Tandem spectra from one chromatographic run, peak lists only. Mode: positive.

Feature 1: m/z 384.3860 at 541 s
mz,intensity
100.1212,6
142.1646,11
156.1749,14
184.2064,11
198.1913,8
198.2279,9
212.2029,10
240.2317,6
240.2720,15
241.2788,7
254.2449,7
280.3013,11
282.3135,6
296.2940,84
297.2783,8
297.3029,15
298.3085,11
314.3033,11
338.3813,8
352.3560,14
382.4380,100
384.3826,19

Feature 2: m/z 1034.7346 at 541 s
mz,intensity
335.2193,17
389.2313,19
405.2279,17
433.2458,17
557.3438,17
587.3432,19
589.3345,30
601.3435,29
729.4550,19
731.4700,21
739.4463,23
743.4714,34
744.4813,23
858.5765,17
859.5942,20
860.5937,22
871.5971,18
873.6115,32
903.5786,68
904.5842,31
1032.7150,21
1034.7236,100

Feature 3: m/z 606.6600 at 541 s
mz,intensity
107.0521,6
110.1134,5
121.1023,10
149.1363,10
159.1218,9
267.2477,5
267.2748,16
284.3252,7
296.3256,7
314.2766,6
323.3368,5
323.3812,7
324.3374,5
328.3449,5
352.3774,8
352.3994,7
356.3856,6
508.4313,9
590.6903,8
604.5919,5
604.6884,5
606.6593,100

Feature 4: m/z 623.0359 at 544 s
mz,intensity
289.9482,8
331.9553,15
333.9758,6
351.9635,11
353.9525,9
391.9666,5
393.9779,22
413.9727,14
415.9856,15
455.9851,19
457.9721,10
475.9982,29
477.9973,39
478.9925,7
539.8615,8
540.0093,100
540.9914,13
541.0289,13
558.0298,34
620.6962,11
620.7316,9
623.0361,92

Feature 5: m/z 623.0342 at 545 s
mz,intensity
289.9394,8
290.9259,5
311.9456,5
329.9571,6
331.9528,13
351.9585,10
353.9536,5
373.9649,4
393.9690,24
395.9622,6
413.9751,18
415.9706,18
455.9849,20
457.9837,7
475.9930,27
477.9884,43
478.9848,5
540.0051,100
541.0078,13
558.0145,32
620.7061,22
623.0316,86

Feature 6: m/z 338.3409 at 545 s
mz,intensity
133.1003,5
135.1184,9
163.1463,4
212.2039,5
228.0074,5
261.2511,7
320.3260,28
321.3307,7
322.3438,5
336.3320,7
338.3390,100

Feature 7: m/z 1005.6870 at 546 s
mz,intensity
253.0734,13
277.2251,16
333.2018,15
461.3528,14
462.3582,14
501.3561,22
657.4628,14
662.4633,15
683.4792,14
685.4630,13
686.4635,13
687.4661,13
699.4719,26
700.4853,22
715.4806,16
811.5723,13
813.5862,18
833.5726,13
845.5690,42
846.5760,20
859.5775,15
1005.6900,100

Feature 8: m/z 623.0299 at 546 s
mz,intensity
287.9426,4
289.9456,5
290.9250,5
331.9522,8
351.9590,8
373.9665,4
393.9688,21
395.9667,5
413.9749,14
415.9715,14
416.9579,4
455.9863,21
457.9810,9
475.9945,23
477.9891,43
478.9879,5
540.0058,96
541.0095,11
558.0173,27
559.0170,4
620.7056,30
623.0329,100

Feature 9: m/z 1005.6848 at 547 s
mz,intensity
333.2057,11
501.3611,14
515.3650,12
627.4615,11
643.4506,13
673.4663,20
683.4780,12
685.4655,21
686.4682,20
687.4832,16
699.4767,36
757.4850,14
811.5620,21
813.5822,12
827.5779,14
843.5932,14
845.5787,42
846.5861,25
847.5822,17
859.6005,16
860.5853,13
1005.6827,100

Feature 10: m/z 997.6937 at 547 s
mz,intensity
335.2200,39
445.2555,23
517.3492,21
597.3834,26
669.3966,55
685.4538,19
709.4328,19
725.4957,26
726.4828,21
739.4792,29
757.4920,33
791.5137,19
797.5214,18
803.5030,30
821.5141,100
822.5220,48
891.6035,49
892.5968,34
909.6069,92
910.6099,66
911.6132,32
997.6958,41

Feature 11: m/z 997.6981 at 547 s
mz,intensity
317.2078,27
335.2168,43
445.2529,22
587.3527,21
597.3762,28
645.3950,18
669.3955,41
685.4467,19
709.4407,22
725.4911,22
739.4719,26
757.4821,32
797.5119,23
803.5006,20
821.5192,60
822.5201,31
891.5955,42
892.6019,26
909.6077,100
910.6069,49
911.6154,32
997.6937,39

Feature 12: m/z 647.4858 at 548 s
mz,intensity
100.1150,7
139.0371,9
209.1124,9
211.0562,14
223.1283,18
247.1284,17
303.1555,14
313.2712,14
314.2730,8
317.2066,8
335.2133,20
335.2483,10
391.2405,11
407.2720,22
507.3621,7
518.3958,13
559.3927,100
560.3918,40
561.3991,7
629.4730,10
630.4735,6
647.4792,24

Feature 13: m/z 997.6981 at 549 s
mz,intensity
335.2193,51
433.2548,36
445.2575,37
557.3483,40
629.3680,45
669.3972,44
670.4048,51
681.3995,35
727.4818,46
757.4906,39
763.4758,47
781.4899,98
782.4905,46
821.5240,59
822.5201,38
851.5673,37
869.5751,37
891.5954,36
909.6140,100
910.6072,71
911.6267,53
997.6941,59

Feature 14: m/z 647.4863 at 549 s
mz,intensity
153.0555,21
198.0523,31
209.1141,21
211.0657,22
223.1289,22
227.1282,18
247.1311,28
303.1606,34
313.2676,14
317.2069,16
407.2733,68
421.2795,15
449.3180,14
463.3245,14
518.3762,20
518.4014,31
519.3651,59
520.3679,24
559.3951,100
560.4014,30
629.4747,15
647.4924,18

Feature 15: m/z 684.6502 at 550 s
mz,intensity
252.2672,19
264.2690,47
265.2523,24
266.2557,5
270.2730,9
282.2778,100
283.2833,28
284.2888,4
300.2877,51
301.2938,10
310.2735,3
313.2733,3
318.2994,5
340.3432,3
384.3858,9
648.6303,16
649.6259,9
666.6381,49
667.6449,17
668.6472,7

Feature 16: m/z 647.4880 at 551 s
mz,intensity
207.1003,12
211.0582,5
223.1320,4
263.1245,12
313.2747,8
335.1460,4
335.2564,4
507.3718,3
519.3641,100
520.3705,31
521.3796,5
559.3938,5
629.4725,4
645.4484,3

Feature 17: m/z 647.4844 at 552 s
mz,intensity
121.1025,3
123.0414,3
207.0987,15
247.1349,4
263.1270,18
313.2784,4
335.1427,3
335.2564,4
340.3864,4
407.2825,6
519.3611,100
520.3701,40
521.3684,9
559.3972,6
560.3976,4
629.4690,4
645.4852,3

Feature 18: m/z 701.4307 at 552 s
mz,intensity
95.0940,5
121.1011,5
137.1245,4
144.0742,3
147.1204,8
149.1336,4
159.1130,4
165.1274,5
169.1031,7
207.1401,3
235.1501,5
275.2133,5
328.2336,3
341.2512,4
377.3206,3
381.2765,3
393.2355,3
437.3362,4
473.3557,3
533.4047,4
603.5411,6
701.4288,100

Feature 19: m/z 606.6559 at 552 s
mz,intensity
95.0645,4
111.0844,3
113.0897,3
137.0994,4
195.0986,5
254.1210,3
267.2670,25
268.2720,5
282.3177,3
284.3239,8
296.3279,6
300.3298,4
313.2742,3
323.3279,15
324.3269,7
340.3900,5
351.2478,3
352.3857,7
590.6353,4
590.6702,4
604.6566,3
606.6511,100

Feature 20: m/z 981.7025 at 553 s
mz,intensity
317.2081,22
319.2208,15
335.2220,14
597.3875,15
669.4596,16
724.4939,19
741.4847,30
742.4879,23
753.4984,15
764.5181,23
781.5244,20
783.5273,14
793.5187,20
805.5285,29
875.5939,24
876.5774,25
877.6008,15
893.6061,100
894.6053,50
895.6019,19
963.6900,24
981.6994,36

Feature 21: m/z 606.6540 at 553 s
mz,intensity
100.1233,2
135.0826,2
195.0995,6
216.1505,2
267.2675,9
268.2776,2
277.2201,3
282.3138,5
284.3322,5
296.3273,15
297.3270,2
300.3253,3
323.3282,9
325.3699,2
326.3800,2
340.3871,3
352.3878,9
590.6500,4
603.4646,2
604.5047,2
604.6567,3
606.6539,100

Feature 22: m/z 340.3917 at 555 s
mz,intensity
95.0883,4
149.1312,3
153.1246,3
158.1003,3
178.9359,2
210.2130,3
256.2712,3
296.3022,3
322.3569,3
338.3440,9
340.3932,100

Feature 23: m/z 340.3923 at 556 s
mz,intensity
112.1115,4
153.1247,3
168.1399,2
182.1922,2
213.1235,3
250.2506,3
259.0716,3
322.3390,3
338.3344,4
338.3749,4
340.3917,100

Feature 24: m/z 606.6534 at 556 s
mz,intensity
95.0868,4
123.1185,2
207.0912,2
249.1086,3
267.2683,11
270.3165,2
277.2140,3
282.3149,2
284.2964,3
284.3305,5
296.3264,6
300.3195,2
323.3311,16
324.3340,3
326.3721,2
328.3445,3
352.3944,7
356.3847,3
507.4008,3
590.6566,3
604.6769,9
606.6561,100

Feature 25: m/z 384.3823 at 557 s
mz,intensity
109.0843,4
109.1049,4
225.2252,7
265.2480,4
267.2677,100
268.2698,19
278.2733,4
282.3143,38
283.3097,6
284.3303,32
285.3311,6
296.2966,21
297.2972,8
300.3228,28
301.3325,4
314.2952,6
322.3529,4
326.3449,4
340.3464,7
368.3866,6
369.3969,6
382.4388,96

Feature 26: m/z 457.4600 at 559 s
mz,intensity
95.0877,50
96.0907,5
97.1030,7
109.1025,38
111.1193,8
123.1175,20
125.1304,3
137.1343,14
151.1496,10
207.2107,4
282.3178,13
300.3249,100
301.3294,39
302.3319,4
319.3369,6
403.4309,9

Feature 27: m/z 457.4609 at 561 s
mz,intensity
95.0857,6
97.1055,8
109.1036,18
114.1243,4
123.1193,5
213.1331,3
279.1048,3
282.3137,4
283.3156,4
300.3247,100
301.3292,37
302.3276,7
310.3489,3
338.3737,6
400.4190,9
403.4232,4
455.5294,4

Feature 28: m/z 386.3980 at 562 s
mz,intensity
282.3147,74
283.3188,22
284.3297,75
285.3322,15
296.3295,5
300.3250,100
301.3312,15
338.3735,8
368.3893,14
369.3540,3
369.3940,4
383.4403,5
386.3949,8

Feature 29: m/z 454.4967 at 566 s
mz,intensity
300.3243,100
301.3293,22
338.3729,10
339.3864,4
340.3955,4
452.4714,5
452.5180,20

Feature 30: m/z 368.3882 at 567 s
mz,intensity
116.1064,7
153.0550,5
159.1576,7
161.0965,6
167.9923,9
214.2152,6
243.2084,5
284.3315,6
366.3722,7
368.3846,100

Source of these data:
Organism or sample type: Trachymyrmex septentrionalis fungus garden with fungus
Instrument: maXis
Strain: JKS1884
Extract: dichloromethane-methanol 2:1
Material: fungus garden
Method: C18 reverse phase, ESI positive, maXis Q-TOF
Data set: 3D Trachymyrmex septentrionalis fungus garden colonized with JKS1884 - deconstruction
